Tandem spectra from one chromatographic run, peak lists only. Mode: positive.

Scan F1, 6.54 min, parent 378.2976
206.1513/2  221.1764/2  232.1326/2  247.1887/1  264.1930/3
265.1472/2  275.1862/4  276.1942/100  277.1962/13  278.1946/2
283.1574/1  360.2874/9  361.2891/3  378.2983/60

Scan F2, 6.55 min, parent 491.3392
107.0851/4  124.9905/5  183.0904/4  191.1815/4  206.1274/4
221.0910/4  228.2083/4  245.0969/5  246.1231/4  263.1293/4
265.1467/100  266.1517/33  267.1516/4  283.1574/74  284.1609/27
288.9214/4  301.1674/13  310.1641/4  350.2611/4  489.2687/5
489.3398/4  491.3392/23

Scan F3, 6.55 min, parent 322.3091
92.8809/7  93.0700/7  134.9934/7  156.1402/21  178.0492/9
188.1309/8  205.1998/14  210.2136/7  217.1923/12  224.2121/8
226.2133/11  233.1915/12  235.2002/7  239.1787/7  279.0964/9
281.1189/39  283.1208/8  299.1238/21  303.2432/8  320.2302/14
320.2926/18  322.3088/100

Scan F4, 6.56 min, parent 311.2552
235.1279/1  265.1474/2  266.1521/1  283.1583/1  309.1647/1
309.2003/1  309.2413/17  311.2568/100

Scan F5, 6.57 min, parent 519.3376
175.0533/5  202.0731/6  249.1666/8  267.0972/7  268.1847/8
269.1764/15  270.3131/5  271.1632/100  273.1689/8  283.1156/6
284.1446/6  285.1869/5  295.1627/12  322.1678/8  398.9051/7
449.2075/6  475.3628/10  477.3474/8  481.3356/7  517.2098/6
517.3641/7  519.3401/66

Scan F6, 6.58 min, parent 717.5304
261.0797/3  265.1473/100  266.1542/11  267.1537/4  270.3179/2
283.1575/32  284.1609/6  301.1670/8  302.1701/4  311.2620/4
378.3014/3  380.2639/4  383.1946/2  406.6860/3  426.3027/5
491.3398/66  492.3441/25  493.3436/3  533.2271/3  567.2520/3
657.2631/2  715.5157/3

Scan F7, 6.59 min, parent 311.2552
265.1483/2  271.1657/1  283.1577/1  301.1725/1  309.2388/12
311.2569/100

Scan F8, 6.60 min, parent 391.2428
149.0180/8  165.1236/7  201.1267/7  223.0668/8  231.1012/8
246.1143/7  265.1470/8  267.1604/8  275.2021/8  284.1584/8
290.1514/7  308.2086/9  309.9721/7  311.2571/33  312.2573/15
314.0536/7  329.1573/8  333.1376/8  343.1537/7  345.1997/7
389.2061/10  391.2453/100

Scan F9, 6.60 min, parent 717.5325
105.0704/8  235.0603/7  242.1216/7  257.1158/6  265.0620/7
265.1486/94  266.1555/26  267.1566/11  269.1414/7  283.1576/56
283.8364/8  284.1603/11  301.1782/10  355.3009/7  392.2436/7
428.1968/6  430.2036/9  491.3406/100  492.3396/26  493.3488/8
536.1870/7  627.3740/7

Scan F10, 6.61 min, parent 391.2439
121.0987/7  239.0560/6  265.1468/9  284.1180/7  298.6747/7
301.1756/6  307.2099/8  311.1644/7  311.2554/28  312.2586/18
343.1580/9  345.1588/9  348.1752/8  349.7553/8  350.2096/7
373.2899/7  386.2727/9  387.2220/7  387.2644/9  388.2525/8
389.2605/6  391.2434/100

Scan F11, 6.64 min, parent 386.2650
131.0844/3  137.1365/3  143.0846/3  147.1193/3  161.1328/5
175.1456/5  181.0793/3  182.1602/3  216.1131/7  217.0825/5
245.1150/5  246.1673/3  247.0769/3  250.0452/3  257.1143/48
258.1203/15  265.1482/4  311.2575/19  319.6545/4  328.2552/3
371.3008/3  386.2656/100

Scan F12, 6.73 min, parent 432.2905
105.0681/5  135.0098/4  173.1207/5  175.1429/4  176.0105/5
178.8871/4  210.1303/5  222.1355/5  223.1291/5  226.9527/5
239.0899/4  278.1514/5  318.1917/12  319.2347/7  330.1906/6
347.2548/6  364.1676/5  374.2287/5  411.2787/4  414.2836/16
429.2992/5  432.2929/100

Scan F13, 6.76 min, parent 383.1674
107.0851/4  121.0265/4  122.1032/7  133.0674/4  147.0855/4
160.1212/4  163.1424/4  195.1340/4  201.1488/4  217.0827/40
218.0872/4  256.1323/6  257.1148/5  265.1489/4  299.1619/5
327.2318/6  328.1613/4  329.2330/4  367.2220/12  368.3421/4
381.2687/4  383.1693/100

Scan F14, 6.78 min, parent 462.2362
177.0887/2  194.1183/1  208.1702/1  251.1819/2  253.1445/2
268.1360/2  280.2066/2  294.1458/8  295.1509/3  309.1981/2
334.1789/9  335.1830/2  339.1472/2  341.1866/1  394.2313/2
414.4735/2  426.2612/2  442.2697/2  447.1980/1  447.2864/1
460.2819/8  462.2397/100

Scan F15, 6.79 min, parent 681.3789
103.0765/8  246.9298/9  251.1216/9  257.0806/9  279.1555/13
309.2086/13  311.2617/14  339.1399/9  345.1663/9  351.8839/9
356.1829/9  392.1213/13  393.2305/10  394.1907/9  394.2729/13
398.2299/13  425.2125/53  508.2942/12  601.3061/9  607.7098/9
678.4818/11  681.3819/100

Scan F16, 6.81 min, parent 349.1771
111.1253/4  116.0601/3  124.1222/3  133.0926/3  146.8780/3
148.0840/3  157.0959/3  161.1352/4  163.1550/3  185.1458/3
193.1136/3  209.2628/3  237.1857/3  257.1730/3  303.2439/3
309.0370/3  309.2039/100  309.2680/3  310.2049/27  333.2884/3
347.2574/3  349.1785/19

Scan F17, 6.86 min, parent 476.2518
135.0847/6  164.1047/6  191.0990/6  193.0132/6  195.0369/6
213.0888/7  224.2033/6  239.1142/6  247.0921/6  250.1736/9
275.0826/6  306.1922/7  309.1973/6  331.2014/6  335.1378/6
335.2326/6  339.1577/6  345.2193/6  404.2451/6  430.2895/6
474.3699/8  476.2515/100

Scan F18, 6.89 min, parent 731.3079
257.1283/5  311.2548/17  312.2649/6  371.1931/5  387.2522/8
410.2821/5  424.2302/6  535.2794/9  536.2670/9  609.3126/6
610.3143/6  629.2350/7  656.2426/8  657.2784/17  658.2905/7
659.2860/8  660.2968/12  703.2865/7  721.3063/6  728.4587/6
729.4269/6  731.3102/100

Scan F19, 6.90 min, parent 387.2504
105.0704/3  149.0983/3  170.0888/3  177.0617/5  178.0551/3
178.0979/8  215.1351/8  237.1645/4  259.1314/22  260.1511/5
277.1989/3  309.2047/100  310.2073/19  311.2128/5  311.2569/25
312.2560/6  321.1819/7  323.2696/4  369.2395/4  370.2484/8
385.2859/4  387.2491/12

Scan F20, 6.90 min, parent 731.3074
154.1515/7  248.1607/7  288.0771/7  311.2561/18  312.2654/10
383.1797/7  446.2898/10  476.2500/7  535.2748/10  537.2802/8
608.3104/12  609.3167/7  629.2402/8  653.2460/8  657.2703/19
658.2850/11  659.2849/19  703.2972/8  727.4530/8  728.4544/11
729.4736/12  731.3115/100

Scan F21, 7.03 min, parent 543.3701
133.0948/10  160.0884/9  164.1199/9  213.1180/9  221.0912/11
255.1247/10  258.2826/9  286.1106/8  290.2154/8  291.1642/100
292.1648/12  293.1795/8  294.1549/14  297.1733/8  301.2217/11
309.1747/61  310.1778/12  341.1731/8  398.2256/8  498.4887/9
541.3486/10  543.3754/16

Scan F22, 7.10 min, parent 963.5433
148.9887/6  178.0043/7  297.1752/14  311.2556/7  313.1792/7
421.2674/8  443.9628/6  457.0280/7  496.2473/6  566.1765/8
568.6133/6  674.8646/8  675.2750/100  675.3447/6  676.2776/43
677.2603/12  678.2643/12  680.6002/6  778.7838/6  832.8321/7
876.4484/7  959.9410/7

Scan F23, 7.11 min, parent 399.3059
105.0682/7  123.1176/6  131.0911/7  149.0935/7  181.0791/8
189.1015/8  193.0797/7  233.0809/8  241.1561/7  241.2056/8
291.1642/10  311.1643/7  324.2073/7  336.6848/8  336.7360/9
345.1476/7  359.1472/8  377.1913/8  397.2518/8  397.2661/9
397.7453/7  399.3084/100

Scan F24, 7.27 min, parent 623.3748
138.0609/2  150.0059/3  169.1036/3  234.1578/2  252.1675/2
262.1890/2  263.1616/7  291.1725/3  297.1734/2  311.1363/3
311.2554/100  312.2577/24  313.2640/3  321.1648/2  335.1928/3
337.2366/9  384.7195/2  393.2806/2  494.6880/3  565.2441/3
586.7328/3  623.3755/12

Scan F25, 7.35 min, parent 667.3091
261.0781/8  298.0933/8  306.1186/8  345.1933/8  349.2191/9
367.2233/11  421.2058/13  465.2152/9  505.1849/8  550.2467/8
575.2638/9  576.2590/17  578.2465/12  580.2598/12  593.2758/19
595.2941/14  622.3132/8  639.0517/10  648.2920/9  649.2894/15
652.2835/10  667.3110/100

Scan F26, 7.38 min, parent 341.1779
99.9444/5  105.0050/6  105.0641/5  109.0964/12  110.9733/6
171.0319/5  171.9833/14  172.9944/5  173.1258/6  173.9840/5
179.0400/5  192.0578/5  199.1415/5  203.1439/6  223.1854/6
259.0946/6  283.2428/6  295.1422/5  322.1927/5  327.1991/7
339.2410/5  341.1789/100

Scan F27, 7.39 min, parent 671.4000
107.0852/10  111.0464/12  225.1461/10  289.1416/10  311.2555/17
347.1941/100  348.1988/21  477.2398/14  506.2729/10  522.2294/11
577.2500/24  578.2505/12  605.2480/16  609.2692/10  651.2825/11
652.2797/15  653.2842/10  667.3973/20  668.3112/22  668.3986/14
669.2925/55  671.4014/93

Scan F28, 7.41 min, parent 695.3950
265.1410/3  279.1575/5  299.0873/1  303.1765/1  309.1942/2
332.9337/1  347.1395/1  392.1287/1  400.2877/2  417.2410/1
439.1156/2  439.2292/32  440.2347/7  441.2370/2  442.2381/1
521.3019/3  522.3104/1  651.3861/1  692.2715/1  693.3098/1
693.4879/1  695.3970/100

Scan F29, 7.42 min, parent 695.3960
111.0047/1  197.0797/1  238.0690/1  249.1518/1  265.1392/1
279.1538/3  341.1776/1  400.2875/1  406.3326/1  408.2566/1
439.2297/12  439.4416/1  440.2308/4  440.2894/1  441.2407/1
521.3098/4  651.4084/1  652.3968/1  662.3692/1  691.2868/1
693.2767/1  695.3967/100

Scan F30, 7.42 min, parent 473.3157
119.0879/14  133.1017/6  135.0837/6  147.1140/9  150.1487/5
176.1556/5  185.9752/5  189.1315/9  189.9535/6  205.0531/8
206.0602/5  219.1305/5  235.0782/6  261.1457/6  285.2231/8
303.2289/15  339.1605/9  341.1787/100  342.1850/29  345.1680/8
361.2015/5  471.6777/7

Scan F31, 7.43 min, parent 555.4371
137.0990/4  183.1336/5  193.1183/4  206.1047/4  407.2263/5
423.2263/5  435.2556/9  438.2433/4  466.2386/4  477.2657/5
478.2655/5  496.2825/5  507.2767/11  523.3053/12  524.3145/6
525.2847/7  535.2986/8  536.3121/8  537.3250/6  552.3599/4
553.3154/100  555.4395/14

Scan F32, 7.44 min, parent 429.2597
119.0833/10  137.1363/9  159.0851/7  163.1142/7  189.0168/7
220.2721/8  221.1858/8  229.0811/11  251.1033/8  257.0658/7
259.1554/7  260.1602/17  311.2097/7  329.0773/8  341.1914/7
347.2545/8  373.1895/11  384.1963/7  411.3347/8  426.2491/8
427.2670/13  429.2587/100

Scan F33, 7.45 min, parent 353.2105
109.1027/4  116.9989/4  137.9790/4  153.0240/4  166.1224/4
186.0242/4  189.0413/4  196.1728/3  218.1712/4  243.8400/3
280.1131/4  297.1768/4  304.2310/3  310.3434/4  314.1300/5
315.1547/4  321.2361/4  329.1281/4  350.2073/5  350.2412/4
351.2158/5  353.2121/100

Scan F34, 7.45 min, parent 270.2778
81.8747/5  116.1094/4  123.1176/4  130.1248/5  154.8266/5
155.1066/4  156.1692/4  158.1539/6  160.0683/4  167.1398/4
195.1038/4  200.2008/10  201.2055/9  213.0425/4  223.1676/4
229.2130/7  230.2123/4  231.1524/5  247.2268/4  249.2274/5
254.2513/4  270.2789/100

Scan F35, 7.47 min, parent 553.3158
297.1794/5  298.1806/4  303.2313/2  393.2091/2  421.2414/2
423.2252/2  434.2445/3  435.2526/6  436.2542/4  437.2357/4
448.2574/2  495.2744/2  507.2722/2  523.3086/11  524.3096/4
525.2886/3  535.3080/10  536.3079/5  537.3178/2  550.3854/2
551.3556/5  553.3176/100

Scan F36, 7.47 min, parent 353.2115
122.0996/2  128.1139/2  149.0567/2  152.9550/2  172.9870/2
182.9909/2  204.1401/2  213.0802/2  213.9905/2  231.1009/3
232.1640/2  239.1020/2  249.1047/2  274.1855/2  277.1468/2
292.2592/4  293.2510/3  306.1257/4  324.2035/2  350.2018/2
351.2517/2  353.2129/100

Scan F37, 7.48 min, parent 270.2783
113.0967/5  116.1093/5  123.1165/5  124.1199/4  137.1316/4
145.1205/5  161.1275/5  161.9648/5  163.1727/4  168.1005/5
183.1336/5  201.0925/6  209.1561/4  211.2047/13  211.2394/5
213.2110/4  214.1681/5  229.2156/56  230.2192/7  231.2257/4
247.2233/4  270.2787/100

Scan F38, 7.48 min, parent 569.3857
155.0668/8  174.1039/9  179.1452/9  223.0724/8  273.1707/7
275.1835/13  292.2625/8  297.1792/54  298.1837/19  317.1327/11
317.1764/100  318.1824/34  319.1854/10  325.2507/8  335.1867/16
336.1908/9  341.1732/17  342.1799/11  403.2535/8  469.2431/9
529.3942/7  567.3604/21

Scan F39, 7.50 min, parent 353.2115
101.0036/3  105.0707/6  122.0956/6  149.1296/7  167.0110/4
185.8314/4  199.1330/4  203.8934/3  224.0693/3  233.1901/6
243.0449/7  260.1985/4  267.1646/4  268.0966/3  291.1642/4
292.2581/3  303.1730/3  304.1878/3  309.2047/4  310.1398/3
332.2150/6  353.2124/100

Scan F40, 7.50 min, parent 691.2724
155.0717/7  347.1986/6  355.2253/6  355.9984/6  459.2089/9
517.2231/20  518.2307/7  530.2496/6  557.2137/10  577.2351/7
599.2206/10  601.2429/8  616.2012/8  617.2427/16  618.2410/14
619.2366/16  645.2294/13  659.2484/7  661.2623/21  663.2689/6
689.3116/6  691.2701/100

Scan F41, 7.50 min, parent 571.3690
175.1032/8  210.1329/8  268.1226/7  286.3091/12  291.2436/7
293.2032/12  293.2646/9  297.1801/100  298.1822/30  303.1383/8
317.1784/49  318.1816/9  323.1951/50  341.1793/25  342.1783/8
447.2900/8  475.3285/9  485.3166/8  511.2871/8  529.4008/7
569.3074/32  571.3687/97

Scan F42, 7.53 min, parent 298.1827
95.0863/18  97.1017/18  113.0946/14  139.0448/16  140.1452/16
152.0973/21  155.1040/27  157.1232/22  172.1217/14  211.9516/18
223.1289/15  233.1781/15  234.2003/18  237.2162/14  255.2328/14
257.2527/16  267.1605/15  280.2030/14  281.1399/15  285.1685/24
296.1799/27  298.1848/100

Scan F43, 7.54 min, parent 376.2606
88.8780/2  123.9649/2  127.0934/3  137.1365/2  156.0699/3
164.9600/2  181.0519/3  208.9549/2  266.1777/2  276.1966/2
291.1682/2  291.8217/2  292.1618/2  301.2120/2  310.2279/2
311.2559/5  329.1717/2  332.1683/2  334.1627/2  355.1958/2
373.0978/2  376.2620/100

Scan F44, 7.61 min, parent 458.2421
226.7585/6  227.1332/5  227.1752/6  271.2405/6  283.1187/7
283.2460/5  307.1258/6  321.2180/6  331.1601/7  331.1963/5
346.1130/6  359.1446/5  421.2459/6  422.2612/6  438.2733/5
439.3573/6  458.2429/100

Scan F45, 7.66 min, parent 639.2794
311.2552/65  312.2619/7  352.2639/16  433.2590/5  435.2249/4
448.1787/4  478.1949/7  479.2055/11  534.2744/6  535.2864/6
538.2621/5  547.2686/4  551.2375/9  562.2922/10  579.2564/34
580.2620/9  581.2750/8  607.2432/6  622.2590/4  624.8682/5
625.6595/4  639.2815/100

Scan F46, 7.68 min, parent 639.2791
135.0259/7  270.9295/7  311.2545/100  311.3047/7  312.2580/38
313.1792/11  352.2641/12  357.1825/7  362.9303/8  461.2430/7
480.2025/10  505.2212/10  537.2515/7  547.2596/9  561.2836/11
563.2998/7  579.2630/33  580.2677/12  580.6597/7  581.2834/8
611.2369/7  639.2814/92

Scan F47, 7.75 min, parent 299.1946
102.0667/5  143.1030/6  150.1353/5  153.1291/5  157.1184/5
183.1392/5  186.1601/5  196.1729/6  200.1753/5  215.0985/6
215.1277/6  219.2118/12  220.2168/7  223.2154/6  237.2201/19
238.2268/21  251.2000/8  255.2363/5  257.2466/6  296.2961/8
297.2971/20  299.1954/100

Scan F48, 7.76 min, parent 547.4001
145.0793/3  205.0834/3  241.1130/3  241.1686/3  247.1269/3
259.1462/3  279.2047/4  293.1783/100  294.0426/3  294.1801/12
295.1780/6  311.0347/3  311.1890/46  312.1899/14  313.1871/3
329.1993/11  346.1913/3  369.2404/4  435.2735/3  483.3933/3
545.3642/3  547.4049/20

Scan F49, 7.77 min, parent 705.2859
395.1974/14  415.2235/14  417.1971/20  453.2931/29  508.2727/13
517.2194/21  545.2182/15  557.2108/16  571.2318/13  591.2875/16
602.2494/16  613.2444/14  624.2919/18  630.2457/14  631.2516/13
632.2605/14  641.2305/14  659.2445/18  672.2740/14  675.2809/23
687.2896/14  705.2917/100

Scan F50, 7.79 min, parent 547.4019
149.0981/3  248.2199/3  289.1700/2  293.1115/3  293.1787/100
293.2376/3  293.9845/3  294.1809/23  295.1520/2  295.1839/5
297.1713/4  311.1896/62  312.1906/6  313.1836/4  315.1868/3
329.2024/13  330.2018/6  359.2130/3  469.1788/2  473.2850/3
545.3464/2  547.4012/18

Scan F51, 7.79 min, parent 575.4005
155.1785/2  231.0557/2  245.1191/2  254.1404/2  275.1819/2
277.2029/2  278.2084/2  286.3229/2  295.2154/3  299.1954/100
300.1990/19  301.2066/5  317.1655/2  318.2738/3  319.1543/2
320.1349/2  331.1895/2  337.1562/2  532.4308/2  551.4185/3
573.2965/2  575.4030/81

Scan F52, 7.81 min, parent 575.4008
195.1343/2  199.1527/2  220.1629/2  222.1371/2  232.1277/2
277.2030/2  279.1911/2  295.2225/3  299.1562/2  299.1957/100
300.1976/15  301.1802/3  301.2024/6  302.1724/2  338.1534/2
447.2667/2  463.2568/2  531.4246/3  532.4218/2  533.4133/2
551.4415/2  575.4015/62

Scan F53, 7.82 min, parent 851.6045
113.0988/4  266.1644/4  299.1955/100  300.1966/14  301.2049/6
318.2786/3  319.1313/3  342.1943/4  359.2165/4  391.2858/3
407.2601/3  418.0505/3  426.1768/3  459.1365/3  470.1878/3
487.3845/3  594.4708/5  700.9792/4  798.3725/4  849.4321/4
849.5194/4  851.6066/21

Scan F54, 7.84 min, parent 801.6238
245.1717/7  293.1777/100  294.1829/28  297.1707/9  311.1881/27
312.1890/18  313.1914/6  329.2008/9  363.2523/7  369.2359/6
385.2111/7  393.2485/6  415.6568/8  494.5812/6  509.3283/6
531.3027/7  547.4031/94  548.4044/19  549.4008/8  550.4040/6
571.2355/6  799.4788/13

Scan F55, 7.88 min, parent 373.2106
145.9748/5  149.1029/5  183.1418/5  184.1154/4  198.0253/6
211.2019/4  233.0353/6  256.1717/5  287.2294/4  289.0876/5
293.1858/4  295.1868/4  295.2586/5  299.1873/5  311.1985/6
370.1547/4  371.2533/10  373.2121/100

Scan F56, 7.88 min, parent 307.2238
93.0710/8  95.0805/10  105.0703/14  135.1115/8  143.0892/8
145.1056/9  149.1005/12  159.1154/8  161.1352/9  163.1483/11
179.1400/8  185.1620/9  213.0193/9  220.1719/8  221.1593/9
227.1965/9  263.1933/8  292.1615/8  305.1571/43  305.2085/14
305.2468/41  307.2245/100

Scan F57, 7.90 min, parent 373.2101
106.0764/3  117.0712/4  131.0798/4  141.0654/5  163.1449/4
169.0234/3  171.1180/3  212.1575/4  224.0397/4  248.8035/4
268.1164/3  293.1831/4  295.0843/4  296.9848/4  311.2206/3
329.2041/5  329.2510/4  357.2241/4  370.3119/4  371.1970/3
371.2968/3  373.2126/100

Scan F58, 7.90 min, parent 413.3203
113.0312/5  119.0856/3  124.9885/3  177.1001/3  206.1249/3
210.0524/3  213.1298/4  231.0648/3  233.1205/3  237.1979/4
267.1136/5  274.1561/3  290.1682/3  292.2637/4  295.2006/3
352.2312/4  354.1799/4  367.1950/13  376.1408/3  385.2000/4
411.1899/4  413.3227/100

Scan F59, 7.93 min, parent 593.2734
119.0856/9  178.0788/9  293.1831/8  294.1961/8  307.2309/12
308.1420/11  311.2589/14  367.1865/8  459.8707/8  463.2235/9
519.2524/8  536.2250/9  549.2473/10  550.2487/10  564.2687/11
566.2870/11  575.2651/12  578.2540/16  579.2706/13  590.4345/18
591.3846/11  593.2755/100

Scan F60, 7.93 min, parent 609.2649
173.9911/10  280.1199/10  318.1971/10  372.0949/10  448.1707/9
476.2332/23  486.1992/24  499.2185/11  504.2456/10  506.2688/9
515.2362/12  527.2148/9  531.2380/17  549.2530/12  550.2597/11
550.3441/10  551.2518/16  559.2356/12  578.2604/9  591.2533/22
592.2590/11  609.2714/100

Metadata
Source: Cyanobacteria
Instrument: maXis
Preparation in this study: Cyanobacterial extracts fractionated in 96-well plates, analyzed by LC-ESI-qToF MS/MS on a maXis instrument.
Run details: method: LC-ESI-qToF MS/MS, maXis
Dataset: Cyanobacteria
